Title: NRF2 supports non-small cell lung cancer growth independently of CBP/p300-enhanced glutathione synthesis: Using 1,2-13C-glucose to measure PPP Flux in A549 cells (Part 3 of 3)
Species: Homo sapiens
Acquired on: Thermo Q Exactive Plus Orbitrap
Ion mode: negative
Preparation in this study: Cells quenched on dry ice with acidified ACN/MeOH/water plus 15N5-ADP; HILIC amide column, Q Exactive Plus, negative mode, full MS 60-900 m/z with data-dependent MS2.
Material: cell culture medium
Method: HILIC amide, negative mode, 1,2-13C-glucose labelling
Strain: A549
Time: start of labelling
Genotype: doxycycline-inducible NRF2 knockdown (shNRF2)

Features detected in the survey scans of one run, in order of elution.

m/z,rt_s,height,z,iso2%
150.048,213,1.2e5,-,-
271.094,213,1.2e5,-,-
116.921,213,8.8e4,-,-
219.044,213,8.3e4,-,-
119.016,213,1.3e6,-,-
284.990,213,2.2e5,-,-
366.994,213,9.4e4,-,-
140.962,213,1.5e5,-,-
395.049,213,8.4e4,-,-
101.023,213,6.9e5,1,-
215.032,213,4.6e5,-,-
163.051,214,1.3e6,1,-
241.084,214,1.1e6,1,4
91.030,214,9.4e5,-,-
145.041,214,7.5e5,-,-
71.013,214,6.5e5,-,-
103.030,214,4.3e5,-,-
133.041,214,2.7e5,-,-
224.068,214,2.6e5,-,-
86.032,214,1.5e5,-,-
300.009,214,9.9e4,-,-
280.988,214,7.2e5,1,-
73.019,214,6.0e5,-,-
179.055,214,4.9e5,-,-
114.055,214,4.0e5,-,-
242.052,214,4.0e5,-,-
87.007,214,3.0e5,-,-
224.073,214,1.9e5,-,-
114.027,214,1.6e5,-,-
125.899,214,1.4e5,-,-
97.019,214,1.3e5,-,-
127.030,214,1.3e5,-,-
132.037,214,1.2e5,-,-
249.102,214,1.1e5,-,-
63.991,214,1.1e5,-,-
151.051,214,1.1e5,-,-
223.073,214,9.4e4,-,-
300.996,214,9.3e4,-,-
72.016,214,9.3e4,-,-
87.035,214,9.0e4,-,-
209.004,214,8.5e4,-,-
227.068,214,2.6e5,-,-
113.023,214,1.9e5,-,-
161.045,214,1.4e5,-,-
263.985,214,1.0e5,-,-
240.100,214,8.1e4,-,-
134.046,214,6.5e5,1,-
246.121,214,1.6e5,-,-
143.034,214,1.1e5,-,-
93.048,214,8.4e4,-,-
186.099,215,5.4e5,-,-
124.065,215,1.9e5,-,-
141.070,215,1.7e5,-,-
116.923,215,1.1e5,-,-
222.076,215,6.2e5,-,-
124.000,215,6.1e5,-,-
125.899,215,1.4e5,-,-
117.048,215,1.2e5,-,-
185.093,215,9.6e4,-,-
218.006,215,8.2e5,-,-
248.986,215,1.9e5,-,-
174.992,215,1.5e5,-,-
127.039,215,9.1e4,-,-
221.070,215,8.8e4,-,-
75.007,215,2.1e5,-,-
140.961,215,1.6e5,-,-
286.025,216,8.7e4,-,-
184.009,217,1.1e5,-,-
140.962,218,1.8e5,-,-
404.078,218,7.9e4,-,-
115.039,218,5.9e5,-,-
201.534,218,1.7e5,2,-
342.062,218,3.6e5,-,-
116.933,218,2.6e5,-,-
141.010,218,1.9e5,-,-
368.871,218,9.5e4,-,-
171.065,218,3.5e5,-,-
310.902,219,2.1e5,-,-
173.081,219,1.5e5,-,-
62.003,219,1.1e5,-,-
127.075,219,1.1e5,-,-
141.011,219,1.7e5,-,-
141.070,219,1.7e5,-,-
116.968,219,1.3e5,-,-
343.065,219,8.4e4,-,-
125.899,219,1.7e5,-,-
249.100,219,1.3e5,-,-
116.923,219,1.2e5,-,-
232.924,220,7.3e5,-,-
82.029,220,2.2e5,-,-
248.847,220,1.5e5,-,-
99.924,221,1.9e5,-,-
292.891,221,1.5e5,-,-
116.886,221,1.3e5,-,-
116.933,221,2.4e5,-,-
148.969,221,9.0e4,-,-
234.921,221,9.5e4,-,-
99.924,222,1.8e5,-,-
159.029,222,8.7e4,-,-
141.021,222,1.7e5,-,-
217.011,222,1.5e5,-,-
95.980,222,8.4e4,-,-
305.023,223,2.4e5,-,-
140.962,223,1.7e5,-,-
203.022,223,1.4e5,-,-
284.056,223,1.4e5,-,-
141.068,223,1.4e5,-,-
155.946,223,1.0e5,-,-
363.057,223,1.5e5,-,-
233.924,223,1.1e5,-,-
283.028,223,1.1e5,-,-
142.019,224,1.0e6,-,-
106.040,224,2.6e5,-,-
121.028,224,5.7e5,-,-
125.899,224,1.6e5,-,-
127.896,224,8.7e4,-,-
60.031,224,1.4e5,-,-
116.968,224,1.3e5,-,-
141.022,225,2.0e5,-,-
248.986,225,1.9e5,-,-
141.070,225,1.7e5,-,-
249.100,225,1.4e5,-,-
448.079,225,8.1e4,-,-
159.065,225,1.4e5,-,-
355.065,225,1.0e5,-,-
141.010,225,1.8e5,-,-
173.045,226,5.6e5,-,-
415.076,226,1.8e5,2,-
401.078,226,1.5e5,-,-
116.923,226,1.3e5,-,-
140.962,226,1.7e5,-,-
116.024,226,1.4e5,-,-
116.886,226,1.4e5,-,-
248.846,226,1.3e5,-,-
119.946,226,1.2e5,-,-
61.971,226,1.3e5,-,-
118.029,227,2.5e5,-,-
188.056,227,2.5e5,-,-
387.026,227,1.4e5,-,-
321.064,227,9.9e4,-,-
154.946,227,8.2e5,-,-
116.933,227,2.6e5,-,-
115.039,228,5.7e5,-,-
116.888,228,9.5e4,-,-
129.055,228,4.5e5,-,-
141.070,228,1.5e5,-,-
125.899,228,1.5e5,-,-
116.968,228,1.3e5,-,-
249.099,228,1.3e5,-,-
187.060,228,1.0e5,-,-
118.926,229,5.3e5,-,-
248.846,229,1.3e5,-,-
174.961,229,1.1e5,-,-
359.015,229,8.5e4,-,-
99.924,230,2.2e5,-,-
350.067,230,9.4e4,2,-
456.995,230,1.3e5,-,-
116.923,230,1.0e5,-,-
202.026,230,1.0e5,-,-
224.877,230,9.0e4,-,-
149.944,230,8.3e4,-,-
145.050,230,6.6e5,-,-
115.002,230,1.8e5,-,-
125.899,230,1.3e5,-,-
420.073,230,1.3e5,-,-
299.056,231,2.1e5,-,-
274.880,231,1.6e5,-,-
134.894,231,3.7e5,-,-
201.996,231,9.0e4,-,-
216.944,232,1.2e5,-,-
73.028,232,1.1e6,-,-
298.102,232,8.1e5,1,-
278.000,232,4.4e5,-,-
99.007,232,3.8e5,-,-
60.019,232,2.3e5,-,-
248.986,232,1.6e5,-,-
402.085,232,1.4e5,-,-
316.024,232,1.0e6,1,-
301.077,232,6.4e5,-,-
121.028,232,5.2e5,-,-
279.095,232,4.0e5,-,-
390.064,232,3.9e5,1,-
154.098,232,2.9e5,-,-
217.096,232,2.5e5,-,-
455.187,232,1.9e5,-,-
433.205,232,1.8e5,-,-
161.045,232,1.6e5,-,-
172.108,232,1.6e5,-,-
425.123,232,1.6e5,-,-
136.891,232,1.3e5,-,-
432.111,232,1.0e5,-,-
374.088,232,3.2e5,-,-
198.088,232,2.7e5,-,-
238.081,232,1.7e5,-,-
456.091,232,1.6e5,-,-
462.108,232,9.1e4,-,-
398.124,233,2.4e5,1,-
303.013,233,1.0e5,-,-
273.883,233,2.8e5,-,-
380.105,233,1.9e5,-,-
348.042,233,1.5e5,-,-
249.100,233,1.3e5,-,-
141.070,233,1.3e5,-,-
355.978,233,1.2e5,-,-
146.024,233,8.9e4,-,-
106.040,233,9.0e5,-,-
330.032,233,3.1e5,1,-
327.087,233,1.0e5,-,-
105.045,233,8.6e4,-,-
131.034,233,3.8e5,-,-
121.040,233,1.8e5,-,-
248.986,233,1.6e5,-,-
302.055,233,1.5e5,-,-
130.991,233,9.4e4,-,-
354.086,234,9.5e4,-,-
224.041,234,9.5e4,-,-
433.068,234,1.3e6,1,-
285.040,234,1.2e6,1,-
127.000,234,1.1e6,-,-
380.159,234,3.7e5,1,-
103.002,234,3.4e5,-,-
88.039,234,1.8e5,-,-
217.038,234,1.4e5,-,-
435.084,234,2.8e5,-,-
116.923,234,1.4e5,-,-
116.887,234,1.3e5,-,-
179.047,234,1.4e5,2,-
388.088,234,1.2e5,2,-
311.039,234,9.5e4,-,-
208.032,235,2.8e5,-,-
141.021,235,1.2e5,-,-
241.050,235,9.6e4,-,-
141.070,235,1.2e5,-,-
99.924,235,2.1e5,-,-
135.055,235,1.0e5,-,-
125.899,236,1.2e5,-,-
116.924,236,9.6e4,-,-
127.000,236,9.4e5,-,-
114.933,236,7.7e5,-,-
116.933,236,2.4e5,-,-
201.043,236,2.2e5,-,-
141.010,236,1.2e5,-,-
463.013,236,1.6e5,-,-
248.986,237,1.4e5,-,-
125.899,237,1.5e5,-,-
116.968,237,1.3e5,-,-
249.100,237,1.2e5,-,-
141.070,237,1.1e5,-,-
94.979,237,7.0e5,-,-
118.926,237,4.6e5,-,-
116.923,237,1.2e5,-,-
106.040,238,6.2e5,-,-
138.970,238,2.8e5,-,-
366.548,238,9.2e4,-,-
333.562,238,9.5e4,-,-
209.040,238,3.3e5,2,-
248.846,239,1.1e5,-,-
355.557,239,1.1e6,2,-
96.975,239,4.7e5,-,-
365.055,239,1.2e5,-,-
350.861,239,2.1e5,1,-
125.899,239,1.3e5,-,-
98.971,240,2.2e5,-,-
60.019,240,1.9e5,-,-
327.063,240,5.2e5,1,-
141.070,240,1.1e5,-,-
116.923,240,1.1e5,-,-
187.045,240,8.3e4,-,-
538.999,240,8.0e4,-,-
217.011,240,1.2e5,-,-
141.010,240,1.2e5,-,-
127.000,241,8.5e5,-,-
116.930,241,2.7e5,-,-
116.968,241,1.2e5,-,-
141.023,241,1.1e5,-,-
249.099,241,1.1e5,-,-
365.389,241,1.4e5,-,-
147.029,241,8.1e4,-,-
118.926,241,4.8e5,-,-
381.009,241,3.1e5,-,-
248.986,241,1.4e5,-,-
116.971,241,8.5e4,-,-
116.933,242,2.1e5,-,-
233.978,242,1.2e5,-,-
234.976,242,8.6e4,-,-
114.933,242,8.9e5,-,-
116.933,242,2.8e5,-,-
248.846,242,1.1e5,-,-
116.923,242,1.3e5,-,-
184.937,242,8.7e4,-,-
217.011,243,1.2e5,-,-
125.899,243,1.6e5,-,-
116.924,243,1.1e5,-,-
181.009,243,8.1e4,-,-
106.040,243,8.5e5,-,-
109.039,243,1.7e5,-,-
60.001,243,1.4e5,-,-
60.014,243,9.0e4,-,-
60.019,244,1.8e5,-,-
478.986,244,8.2e4,-,-
115.039,244,5.9e5,-,-
342.567,244,3.7e5,-,-
146.045,244,2.8e5,-,-
198.990,244,1.1e5,-,-
151.062,245,3.2e5,-,-
74.023,245,9.1e4,-,-
72.992,245,2.5e5,-,-
314.980,245,2.5e5,-,-
127.000,245,8.1e5,-,-
142.974,245,3.1e5,-,-
60.031,245,1.5e5,-,-
248.986,245,1.3e5,-,-
249.100,245,1.2e5,-,-
141.070,245,1.2e5,-,-
277.713,245,1.2e5,-,-
130.050,245,9.6e4,-,-
114.935,246,4.9e5,-,-
162.939,246,2.3e5,-,-
125.899,246,1.5e5,-,-
371.570,246,1.4e5,-,-
238.994,246,9.1e4,-,-
343.069,246,2.0e5,-,-
60.019,246,1.7e5,-,-
270.935,246,9.4e4,-,-
320.997,246,1.0e5,-,-
116.933,246,2.4e5,-,-
125.899,247,1.3e5,-,-
396.983,247,1.2e5,-,-
424.091,247,1.1e5,-,-
60.019,247,2.1e5,-,-
248.846,247,1.2e5,-,-
145.061,247,2.0e5,-,-
257.015,247,1.6e5,-,-
118.050,247,1.4e5,-,-
423.589,248,1.9e5,-,-
327.057,248,1.0e5,-,-
99.924,248,1.6e5,-,-
60.019,248,1.9e5,-,-
116.933,249,2.9e5,-,-
60.031,249,1.4e5,-,-
62.003,249,1.2e5,-,-
116.923,249,1.0e5,-,-
116.968,249,1.2e5,-,-
249.100,249,1.1e5,-,-
141.070,249,1.0e5,-,-
154.946,249,8.4e5,-,-
106.040,249,7.0e5,-,-
173.957,249,6.1e5,-,-
118.926,249,4.3e5,-,-
99.924,249,2.0e5,-,-
292.891,249,1.4e5,-,-
222.366,249,1.3e5,-,-
348.042,249,1.3e5,-,-
135.944,250,6.3e5,-,-
237.030,250,3.7e5,3,-
367.040,250,2.1e5,2,-
125.899,250,1.5e5,-,-
409.591,250,1.1e5,-,-
232.979,250,9.4e5,-,-
463.012,250,1.3e5,-,-
61.971,250,1.1e5,-,-
174.954,250,4.4e5,-,-
248.986,251,1.2e5,-,-
456.995,251,1.4e5,-,-
227.005,251,1.3e5,-,-
116.930,251,2.5e5,-,-
179.055,252,9.1e5,1,-
239.077,252,8.6e5,1,-
215.032,252,2.7e5,-,-
125.899,252,1.9e5,-,-
278.981,252,1.5e5,-,-
116.923,252,1.3e5,-,-
248.846,252,1.2e5,-,-
327.856,252,9.3e4,-,-
247.990,252,8.8e4,-,-
132.029,253,1.1e5,-,-
156.894,253,3.2e5,-,-
163.519,254,7.8e5,-,-
60.031,254,1.4e5,-,-
249.100,254,1.2e5,-,-
238.870,254,8.3e5,-,-
284.056,254,8.2e5,1,-
135.944,254,7.0e5,-,-
121.028,254,5.5e5,-,-
162.893,254,5.3e5,-,-
160.892,254,4.5e5,-,-
159.893,254,4.3e5,-,-
99.924,254,2.9e5,-,-
240.067,254,2.7e5,1,-
131.045,254,2.4e5,-,-
164.895,254,2.3e5,-,-
158.892,254,2.3e5,-,-
234.872,254,6.7e5,-,-
224.877,254,1.2e5,-,-
104.034,254,1.2e5,-,-
391.908,254,8.8e4,-,-
141.523,254,2.9e5,-,-
315.929,254,9.1e4,-,-
137.939,255,2.9e5,-,-
164.020,255,1.6e5,-,-
